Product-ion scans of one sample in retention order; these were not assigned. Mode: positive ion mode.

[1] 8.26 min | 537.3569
m/e	relative abundance %
81.9107	7
127.1356	33
195.2372	6
221.1350	17
250.0837	18
269.2026	7
280.2608	6
282.2762	100
283.2865	14
283.6855	11
284.8195	14
314.2798	24
332.2982	14
336.7429	15
367.2113	30
383.2574	19
457.3526	19
517.3521	40
535.3281	5
535.3940	16

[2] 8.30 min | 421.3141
m/e	relative abundance %
157.0236	17
175.0618	100
226.9498	53
247.9618	50
250.8513	50
251.1171	92
251.9204	77
255.2137	56
306.1021	73
325.7976	65
382.0498	44
403.8278	70
419.1573	91
419.3365	57

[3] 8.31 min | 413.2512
m/e	relative abundance %
184.8890	37
226.9398	40
259.2535	55
271.1597	49
275.8241	11
301.1381	100
367.9085	9
368.3422	12
376.9051	16
381.3058	16
397.3394	19
411.1969	36
411.2990	45

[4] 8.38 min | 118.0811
m/e	relative abundance %
115.9641	100

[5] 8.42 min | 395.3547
m/e	relative abundance %
93.0688	63
107.0947	55
107.9652	51
109.0991	44
159.1167	54
171.1135	44
173.1330	34
211.1454	34
224.7966	11
227.1778	50
241.2003	45
251.8413	38
269.2308	33
276.2684	47
282.8122	28
300.0801	10
341.3203	31
393.2940	100

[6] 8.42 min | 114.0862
m/e	relative abundance %
113.0730	13
113.1074	26
114.0893	100

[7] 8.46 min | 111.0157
m/e	relative abundance %
110.0740	19
111.0887	100

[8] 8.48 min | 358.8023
m/e	relative abundance %
164.9045	37
167.0313	34
184.8897	20
190.9051	100
193.9203	6
205.0291	37
297.2540	20
313.1981	29
316.9858	30
324.8031	30
335.9390	26
342.7988	30
348.0544	4

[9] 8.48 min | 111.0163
m/e	relative abundance %
83.0571	100

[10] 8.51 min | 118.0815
m/e	relative abundance %
115.9644	19
118.0848	100

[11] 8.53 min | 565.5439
m/e	relative abundance %
109.0989	7
281.2954	17
282.2775	100
283.2785	10
283.3069	12
285.1122	9
299.2973	15
309.3255	13
310.3112	74
327.3318	7
328.3428	15
385.7745	12
394.9287	12
397.7578	10
398.0380	19
402.7514	11
425.7199	19
456.7660	7
499.2047	7
511.1696	12
546.6215	10
547.5588	7
563.1213	18
563.4149	12
563.6158	8

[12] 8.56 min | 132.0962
m/e	relative abundance %
86.0990	43
111.0194	58
112.0276	49
115.9593	45
116.9760	29
132.0987	100

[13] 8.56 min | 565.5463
m/e	relative abundance %
91.0147	13
176.0671	11
179.1125	16
209.1223	16
242.8553	14
281.2925	23
281.7515	8
282.2812	68
283.2832	24
285.7963	7
299.3087	33
310.3135	100
311.1230	4
311.3233	20
326.6605	10
327.3222	14
332.7346	6
463.2559	12
507.3361	10
516.8058	6
563.4087	14

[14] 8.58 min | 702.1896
m/e	relative abundance %
175.1356	17
223.0604	39
225.0608	16
265.0207	17
267.0047	38
268.9770	21
281.0619	31
282.0457	27
285.0132	17
297.0781	23
299.0576	68
300.0573	17
300.0771	17
341.0188	25
355.0722	73
356.0735	80
359.0295	30
360.0251	19
361.0243	21
366.8568	17
371.1014	100
372.1098	22
373.1021	48
429.0897	52
445.1171	62
447.1125	21
464.2649	24
643.3947	22

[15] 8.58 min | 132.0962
m/e	relative abundance %
86.0933	100
100.0099	41
101.0067	26
109.0144	17

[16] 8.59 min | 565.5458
m/e	relative abundance %
281.2874	19
282.2796	100
283.2817	37
284.8101	11
299.3007	22
300.2940	10
309.3280	10
310.3096	82
311.3112	28
312.3037	8
327.3365	43
328.3274	7
336.7809	9
342.7746	13
343.7727	9
380.9756	8
401.0665	8
454.7794	10
488.3745	8
529.4261	6

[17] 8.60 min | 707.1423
m/e	relative abundance %
103.0757	30
224.0629	28
285.0051	27
297.0726	28
299.0820	27
342.7734	36
356.0672	67
357.0711	27
359.0262	59
371.1004	100
372.1069	68
413.7072	29
448.1169	64
448.3078	36
466.5222	46
479.1702	29
500.1725	42
505.3261	27
539.0801	39
578.8373	38
642.6974	55
653.1768	31
661.8804	30
685.7965	43
703.2146	32
704.1963	35
705.4658	37
705.6237	30

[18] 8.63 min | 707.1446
m/e	relative abundance %
147.1163	76
175.1278	100
227.1249	33
268.9952	77
286.0166	39
300.0689	58
307.0207	11
313.9714	91
358.0774	52
364.3401	87
390.1010	46
398.8467	68
423.7900	83
439.8577	73
447.1171	70
454.7258	72
496.8542	83
506.3951	37
606.6522	45
636.3740	33
688.1137	82
688.5240	49
689.6845	23
700.8927	26
705.4340	76
705.4721	61

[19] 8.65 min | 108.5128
m/e	relative abundance %
91.5390	14
99.5108	100
100.0111	52

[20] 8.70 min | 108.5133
m/e	relative abundance %
105.5031	100

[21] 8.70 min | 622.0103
m/e	relative abundance %
163.1460	61
195.1093	100
215.0175	44
224.9814	58
229.9221	69
229.9573	46
246.9174	65
269.9354	77
284.8130	44
286.0455	67
289.1011	54
289.9397	51
291.9386	52
301.8857	45
311.3250	71
314.9392	45
331.9659	56
333.9428	84
353.9586	49
362.8209	44
393.9566	46
434.8825	46
435.9883	93
454.9866	67
470.7352	44
476.0018	44
540.0002	72
618.9017	73

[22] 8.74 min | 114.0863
m/e	relative abundance %
113.0668	14
114.0263	10
114.0898	100

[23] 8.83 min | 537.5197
m/e	relative abundance %
157.0275	5
251.0475	5
281.2921	29
282.2781	100
283.2841	8
299.3037	17
306.8113	6
309.3120	4
355.0626	5
365.1697	8
371.1607	4
400.7296	5
477.3015	17
478.2870	4
478.3270	4
499.2609	9
499.3150	7
504.1136	5
518.3522	6

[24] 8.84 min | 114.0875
m/e	relative abundance %
113.1147	16
114.0651	21
114.0904	100

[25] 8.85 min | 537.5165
m/e	relative abundance %
281.2956	34
282.2785	100
283.2812	15
299.3041	17
300.3047	7

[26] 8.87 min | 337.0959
m/e	relative abundance %
105.0780	15
199.0278	59
215.0990	86
220.1031	64
221.1064	93
245.0638	36
263.2016	51
299.1259	45
317.2877	16
324.2407	100
335.1975	41

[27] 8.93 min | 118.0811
m/e	relative abundance %
118.0354	26
118.0837	100

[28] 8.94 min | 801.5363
m/e	relative abundance %
115.0764	53
139.0843	61
142.0246	100
142.0842	62
175.1512	52
241.1394	95
253.1647	58
284.8188	64
291.2097	71
299.1636	42
323.7671	70
392.0108	64
429.1725	41
466.2228	57
468.9739	53
503.2844	79
515.3011	58
531.0778	86
542.6648	41
559.5043	88
575.6409	54
634.0012	45
639.3790	33
639.4532	44
671.3911	47
679.4559	39
782.1019	64
798.6344	57

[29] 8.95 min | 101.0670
m/e	relative abundance %
100.0735	14
101.0701	100

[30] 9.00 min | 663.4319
m/e	relative abundance %
151.1478	12
192.0852	15
231.0990	23
246.9273	21
251.0400	17
291.2285	19
322.0916	16
327.0698	18
344.8119	12
347.2802	24
383.1430	44
384.1497	16
439.2028	64
440.2031	35
495.1493	15
495.2670	100
496.2750	14
496.9652	10
551.3184	40
551.3574	16
553.3325	14
607.3867	56
608.3940	23
609.3845	12
628.9231	15
632.6672	14
644.6076	10
661.5726	13

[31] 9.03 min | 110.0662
m/e	relative abundance %
109.0754	67
110.0688	100

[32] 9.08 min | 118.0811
m/e	relative abundance %
117.9526	16
118.0861	100
118.1231	19

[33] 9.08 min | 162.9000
m/e	relative abundance %
114.9524	18
120.0764	100

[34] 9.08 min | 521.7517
m/e	relative abundance %
90.9751	20
113.0600	20
168.9153	17
169.9170	14
188.9508	5
189.2368	5
190.9023	100
191.8967	15
192.8926	14
208.9087	40
228.0896	21
310.8331	9
518.9794	7

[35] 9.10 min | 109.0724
m/e	relative abundance %
103.2755	3
109.0763	100

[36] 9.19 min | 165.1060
m/e	relative abundance %
113.1242	14
125.0698	53
125.0850	100
147.1469	66
148.0824	78

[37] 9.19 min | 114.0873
m/e	relative abundance %
96.0253	2
114.0905	100

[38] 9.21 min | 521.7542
m/e	relative abundance %
148.9358	14
153.0743	23
158.9616	15
190.9008	100
208.9239	15
256.8732	4
284.1811	25
308.8393	10
312.8984	4
319.9109	13
320.8679	13
353.2384	14
359.2509	12
376.8303	17
407.0010	12
423.7784	7
434.0089	4
465.7093	11
518.3868	10
519.3177	19

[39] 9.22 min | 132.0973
m/e	relative abundance %
86.0930	23
92.0318	7
110.0192	29
115.9642	20
117.9617	16
118.0230	27
132.1007	100

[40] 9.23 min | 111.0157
m/e	relative abundance %
88.0022	100

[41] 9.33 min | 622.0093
m/e	relative abundance %
167.1175	54
191.9047	26
204.9713	49
206.9785	53
228.0663	74
247.9263	43
248.9208	68
268.9261	79
270.9436	48
285.9517	100
287.9203	69
288.0851	47
289.9430	32
292.9300	57
300.7810	40
316.9409	66
332.9479	45
353.1954	25
391.9621	54
414.9223	67
431.4687	58
456.0031	49
476.0550	75
505.3241	35
528.0012	40
558.0250	35
561.2807	29
591.8453	29

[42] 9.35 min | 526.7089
m/e	relative abundance %
172.0365	23
190.9021	100
192.8997	17
209.9169	18
228.9247	22
231.0865	11
267.1622	18
296.2981	6
376.7348	10
387.0113	15
411.7515	11
485.3179	5
504.0309	6

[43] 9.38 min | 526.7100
m/e	relative abundance %
107.9669	34
185.8428	5
188.9082	18
190.9019	100
192.9062	18
209.9142	18
226.9493	16
278.8167	21
289.2099	15
306.8067	16
314.1096	29
324.1118	5
342.7645	18
356.9688	20
362.7852	6
403.7582	12

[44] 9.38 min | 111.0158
m/e	relative abundance %
95.0584	51
100.0113	100
106.1244	38

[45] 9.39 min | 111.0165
m/e	relative abundance %
97.0091	100

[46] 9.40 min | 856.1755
m/e	relative abundance %
115.0742	65
140.0707	55
225.0626	42
234.1746	53
265.1435	59
267.0331	60
285.0291	46
331.2015	50
341.0149	57
349.1422	52
358.0808	44
360.0317	53
372.0907	64
372.1191	44
388.7622	38
391.1053	95
445.0543	56
447.0329	40
447.1052	40
453.7770	78
465.1804	60
510.2231	48
521.1180	57
537.1018	37
585.8881	38
672.3835	38
681.4515	40
842.5637	100

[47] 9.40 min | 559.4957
m/e	relative abundance %
243.1131	65
298.0197	51
310.2809	37
357.2010	37
366.3399	14
370.1554	14
388.9602	37
393.2878	62
443.8150	38
525.0367	100
557.4720	51

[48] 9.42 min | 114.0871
m/e	relative abundance %
86.0523	8
114.0909	100

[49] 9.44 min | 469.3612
m/e	relative abundance %
104.9717	84
134.9967	100
138.8990	21
162.9063	61
194.0731	82
267.0391	64
299.1649	15
299.9611	45
302.8212	40
306.8180	34
336.0671	74
337.1020	45
380.8372	61
422.8032	67
440.7584	26
466.3313	41
467.1639	17
467.2687	42
467.4427	64
467.5482	21

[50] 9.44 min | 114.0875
m/e	relative abundance %
96.0806	24
114.0895	100

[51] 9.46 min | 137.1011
m/e	relative abundance %
136.0859	23
136.6675	6
137.0659	22
137.1048	100
137.4080	8

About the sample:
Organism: Homo sapiens
Mass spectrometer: maXis
Preparation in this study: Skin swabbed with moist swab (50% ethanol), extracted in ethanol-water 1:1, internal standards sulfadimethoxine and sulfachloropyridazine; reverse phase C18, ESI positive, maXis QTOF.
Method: C18 reverse phase, ESI positive, maXis
Material: facial skin swab
Clinical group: healthy
Extract: ethanol-water 1:1
Title: Shiseido skin samples
MassIVE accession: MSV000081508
